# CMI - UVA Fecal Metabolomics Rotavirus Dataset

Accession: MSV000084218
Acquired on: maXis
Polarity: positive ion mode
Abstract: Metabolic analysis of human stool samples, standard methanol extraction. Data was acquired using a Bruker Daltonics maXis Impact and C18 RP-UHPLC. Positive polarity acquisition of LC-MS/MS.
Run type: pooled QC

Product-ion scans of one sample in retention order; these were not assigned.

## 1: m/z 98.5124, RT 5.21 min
77.9980		13
79.9963		8
82.9987		2
85.0245		11
87.0046		100
88.0060		26
94.0302		7
96.0099		46

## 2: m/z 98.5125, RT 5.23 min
77.9994		7
79.0167		12
81.0157		7
82.9860		9
86.0102		13
87.0048		100
87.0565		10
87.1169		5
88.0032		24
88.0237		28
94.0294		9
96.0103		74
96.9924		19
97.0112		81

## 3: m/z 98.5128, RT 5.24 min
77.0049		10
77.9977		11
78.9988		12
79.0191		44
86.0093		8
87.0039		63
88.0043		34
94.0285		9
95.0138		10
96.0099		100
97.0104		76

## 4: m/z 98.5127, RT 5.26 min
78.9994		13
82.0681		7
82.9970		13
87.0040		69
88.0036		11
88.0197		11
88.0859		5
89.0085		8
90.9488		8
94.0292		14
95.0313		6
96.0103		100
97.0093		41

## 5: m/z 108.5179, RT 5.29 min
77.9945		9
82.9981		16
86.0057		12
87.0032		84
87.0695		11
88.0035		19
88.0215		11
89.9040		3
95.0075		8
96.0098		100
97.0114		31
104.0428		7
105.0385		11
106.0151		21

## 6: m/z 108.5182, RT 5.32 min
76.9979		7
78.0001		20
86.0080		29
87.0065		71
88.0023		8
95.0112		37
96.0101		100
97.0294		13
97.9921		4
106.0151		29

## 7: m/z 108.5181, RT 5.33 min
79.9376		12
81.0702		16
82.9948		28
86.9893		13
87.0064		94
88.0048		37
89.0115		14
94.0263		13
95.0111		8
96.0100		100
97.0087		64
98.9626		15
100.1298		12
105.0151		41

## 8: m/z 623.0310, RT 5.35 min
125.9981		36
164.9644		30
167.9413		27
205.9273		56
222.9704		28
223.9379		30
225.9289		47
228.9123		98
243.9386		88
245.9371		51
246.9252		34
247.9483		38
254.9268		31
269.9410		27
274.9351		36
287.9553		27
289.9480		35
329.9599		35
331.9549		44
349.9615		37
352.9489		33
353.9534		34
393.9866		38
455.9916		39
475.9897		56
539.9960		71
558.0217		49
623.0354		100

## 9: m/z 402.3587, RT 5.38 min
79.0546		7
97.9907		6
112.0892		8
192.9131		6
200.9614		9
224.8703		6
283.2661		100
284.2675		30
299.9148		6
300.9514		4
359.3274		6
360.9533		5
375.2220		4
382.1729		5
395.0785		8
402.3575		70

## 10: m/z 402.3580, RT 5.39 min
80.9463		4
82.9446		7
98.0671		5
119.0167		6
129.8889		5
136.9283		4
157.1016		4
168.9274		6
168.9843		5
171.0457		4
217.0220		4
222.8805		4
229.0875		4
241.1188		4
283.2648		85
284.2688		30
298.8893		4
303.8563		4
318.0514		4
324.9839		4
331.1897		5
338.0913		4
342.7256		4
369.1309		4
369.2108		5
377.2480		4
378.9376		6
402.3588		100

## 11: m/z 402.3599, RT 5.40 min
99.0480		3
123.0414		3
125.0251		3
133.9712		4
148.0403		3
150.9805		5
167.0584		4
177.0604		4
181.0881		5
190.9744		3
212.8741		3
215.0674		5
219.1059		4
225.0466		3
245.1125		3
259.9050		3
267.0124		3
280.1286		3
283.2668		95
284.2674		14
331.8646		3
333.9940		3
355.1463		3
356.9983		3
364.0215		3
381.9119		3
385.1419		3
402.3586		100

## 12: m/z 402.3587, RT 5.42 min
83.0830		6
95.0168		4
137.0548		5
172.0218		5
175.0643		5
179.0735		4
187.0073		5
211.0933		6
230.1033		5
245.9393		4
263.9679		4
283.1204		4
283.2656		91
284.2673		19
286.2834		4
286.8281		17
294.9588		4
295.0423		5
297.1074		4
301.0127		5
307.0417		6
308.0385		4
311.2989		5
340.2418		4
340.8606		4
341.2437		4
360.0668		4
402.3610		100
